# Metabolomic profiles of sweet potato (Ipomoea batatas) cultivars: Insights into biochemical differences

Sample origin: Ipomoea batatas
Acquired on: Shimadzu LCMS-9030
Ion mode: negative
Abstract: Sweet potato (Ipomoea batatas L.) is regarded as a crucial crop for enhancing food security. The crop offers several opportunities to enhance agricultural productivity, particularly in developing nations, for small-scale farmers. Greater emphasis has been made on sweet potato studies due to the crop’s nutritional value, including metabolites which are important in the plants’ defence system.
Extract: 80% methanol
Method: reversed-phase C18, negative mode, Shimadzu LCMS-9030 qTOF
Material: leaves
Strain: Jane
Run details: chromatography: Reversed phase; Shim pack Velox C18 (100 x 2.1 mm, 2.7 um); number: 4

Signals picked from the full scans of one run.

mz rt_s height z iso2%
781.1609 238 1.2e3 - -
194.0131 238 1.1e3 - -
515.2553 238 3.7e3 - -
449.2034 238 3.7e3 - -
529.1002 238 3.1e3 1 -
915.2034 238 2.9e3 - -
134.0362 238 2.5e3 - -
373.1511 238 2.2e3 - -
407.1928 238 2.2e3 - -
675.1367 238 2.0e3 - -
561.1992 238 1.8e3 - -
722.1494 238 1.3e3 - -
514.9877 238 1.2e3 - -
193.3618 238 2.4e3 - -
406.1838 238 2.0e3 - -
672.1243 238 2.0e3 - -
193.6672 238 1.6e3 - -
813.2276 238 1.6e3 - -
515.7488 238 1.1e3 - -
573.0579 238 1.1e3 - -
551.1208 239 4.1e3 1 -
514.1098 239 4.0e3 - -
134.0025 239 3.5e3 - -
693.2797 239 3.2e3 1 -
313.0720 239 3.0e3 1 -
193.3740 239 2.8e3 - -
193.3433 239 2.6e3 - -
475.2193 239 2.0e3 - -
193.3246 239 1.9e3 - -
193.5010 239 1.8e3 - -
736.1624 239 1.7e3 - -
193.4453 239 1.7e3 - -
193.5184 239 1.6e3 - -
193.2741 239 1.6e3 - -
193.9297 239 1.4e3 - -
583.2067 239 1.3e3 - -
193.7006 239 1.3e3 - -
927.2198 239 1.3e3 - -
851.1644 239 1.3e3 - -
977.2494 239 1.3e3 - -
423.1321 239 1.2e3 - -
194.1424 239 1.1e3 - -
516.6326 239 1.1e3 - -
539.0982 239 2.8e3 - -
673.1221 239 2.2e3 - -
543.1260 239 2.1e3 - -
823.2154 239 2.0e3 1 -
132.9974 239 1.9e3 - -
193.5679 239 1.7e3 - -
625.1231 239 1.5e3 - -
193.4877 239 1.5e3 - -
677.2933 239 1.5e3 - -
193.8793 239 1.4e3 - -
194.1252 239 1.1e3 - -
193.6495 239 1.1e3 - -
193.9139 239 1.1e3 - -
779.1500 239 4.0e3 - -
897.2076 239 2.1e3 - -
911.1393 239 1.6e3 - -
515.7921 239 1.5e3 - -
193.6860 239 1.2e3 - -
751.1545 239 1.2e3 - -
405.2068 239 3.4e3 - -
507.1447 239 3.0e3 - -
353.0672 239 2.1e3 - -
449.1492 239 1.6e3 - -
516.2783 239 1.6e3 - -
724.1624 239 1.4e3 - -
493.1760 239 1.2e3 - -
527.0510 240 4.2e3 1 -
479.1966 240 3.7e3 1 -
647.1428 240 2.9e3 - -
477.2347 240 1.9e3 - -
415.1536 240 1.8e3 - -
676.1454 240 1.7e3 - -
543.1166 240 1.6e3 - -
193.9483 240 1.4e3 - -
193.8962 240 1.2e3 - -
781.2031 240 1.8e3 - -
829.2204 240 1.7e3 - -
635.1994 240 1.5e3 - -
652.1673 240 1.3e3 - -
516.0326 240 1.2e3 - -
193.9954 240 1.2e3 - -
591.1365 240 4.3e3 - -
490.1083 240 3.1e3 - -
692.1356 240 2.4e3 - -
661.1784 240 1.5e3 - -
515.9155 240 1.4e3 - -
855.1874 240 2.9e3 1 -
793.1640 240 2.3e3 - -
132.9918 240 2.2e3 - -
927.2040 240 1.5e3 - -
689.1186 240 1.5e3 - -
999.2776 240 1.4e3 - -
306.0988 240 1.2e3 - -
328.0908 241 1.9e3 - -
345.1094 241 1.9e3 - -
447.1674 241 1.8e3 - -
648.1451 241 1.1e3 - -
641.2248 241 2.4e3 1 -
576.1451 241 2.3e3 - -
507.1501 241 1.7e3 - -
349.1504 241 1.7e3 - -
579.1356 241 1.4e3 - -
702.1338 241 1.2e3 - -
547.2398 241 3.5e3 - -
505.1103 241 2.7e3 - -
515.2284 241 1.9e3 - -
193.0190 241 1.8e3 - -
515.0012 241 1.6e3 - -
598.2235 241 1.3e3 - -
450.1872 241 1.2e3 - -
679.2628 241 2.8e3 1 -
695.2928 241 2.0e3 1 -
504.1814 241 1.9e3 - -
592.1406 241 1.6e3 - -
723.1577 242 3.7e3 - -
885.1910 242 2.9e3 1 -
715.1298 242 2.2e3 - -
495.1914 242 2.0e3 - -
493.1414 242 1.8e3 - -
780.1544 242 1.8e3 - -
515.0108 242 1.8e3 - -
687.1149 242 1.6e3 1 -
794.1681 242 1.3e3 1 -
519.2458 242 4.2e3 - -
597.2203 242 4.1e3 - -
475.2558 242 3.4e3 1 -
449.1842 242 3.1e3 - -
515.2812 242 2.3e3 - -
502.2668 242 2.2e3 - -
516.2329 242 2.2e3 - -
611.1761 242 1.6e3 - -
457.1715 242 1.4e3 - -
701.1296 242 2.5e3 - -
678.2979 242 1.8e3 - -
553.2296 242 1.7e3 - -
553.1935 242 1.6e3 - -
343.1549 242 1.4e3 - -
580.1451 242 1.2e3 - -
916.2041 242 1.1e3 - -
605.1548 242 1.1e3 - -
475.1257 242 2.0e3 - -
684.2541 242 1.7e3 1 -
537.2069 242 1.4e3 - -
307.0860 242 1.4e3 - -
833.1970 242 1.4e3 1 -
329.1107 242 1.2e3 - -
317.0704 243 2.4e3 - -
515.3371 243 1.4e3 - -
697.1674 243 1.4e3 - -
597.1030 243 1.3e3 - -
615.1074 243 1.3e3 - -
520.2475 243 1.7e3 - -
497.3356 243 1.2e3 - -
601.2314 243 1.2e3 - -
681.2200 243 1.1e3 - -
547.1396 243 3.0e3 - -
431.1362 243 2.3e3 - -
697.3074 243 1.8e3 - -
415.1227 243 1.7e3 - -
663.1375 243 1.6e3 - -
597.3879 243 1.6e3 - -
435.0951 243 1.5e3 - -
522.2644 243 3.9e3 - -
705.1463 243 3.7e3 1 -
331.1223 243 2.1e3 - -
288.1535 243 1.9e3 - -
710.1755 243 1.9e3 - -
883.1806 243 1.7e3 - -
587.2363 243 1.6e3 - -
629.1801 243 1.2e3 - -
782.2039 243 1.1e3 - -
677.2903 244 2.5e3 - -
659.2566 244 1.4e3 - -
571.1723 244 1.4e3 - -
541.2289 244 1.3e3 - -
847.2518 244 1.1e3 - -
430.1555 244 2.2e3 - -
619.1707 244 2.0e3 - -
539.2259 244 1.9e3 - -
515.3659 244 1.5e3 - -
548.2412 244 1.3e3 - -
825.1702 244 1.3e3 - -
609.2198 244 2.6e3 - -
521.1707 244 2.6e3 1 -
289.1116 244 2.1e3 - -
513.2042 244 2.1e3 - -
445.1149 244 1.9e3 - -
805.2392 244 1.6e3 - -
517.2663 244 1.6e3 - -
943.2021 244 1.3e3 - -
495.1517 244 4.0e3 1 -
500.1870 244 2.5e3 1 -
397.1511 244 1.9e3 - -
385.1524 244 1.8e3 - -
733.1436 244 1.7e3 1 -
611.2340 244 1.6e3 - -
857.1945 244 1.4e3 - -
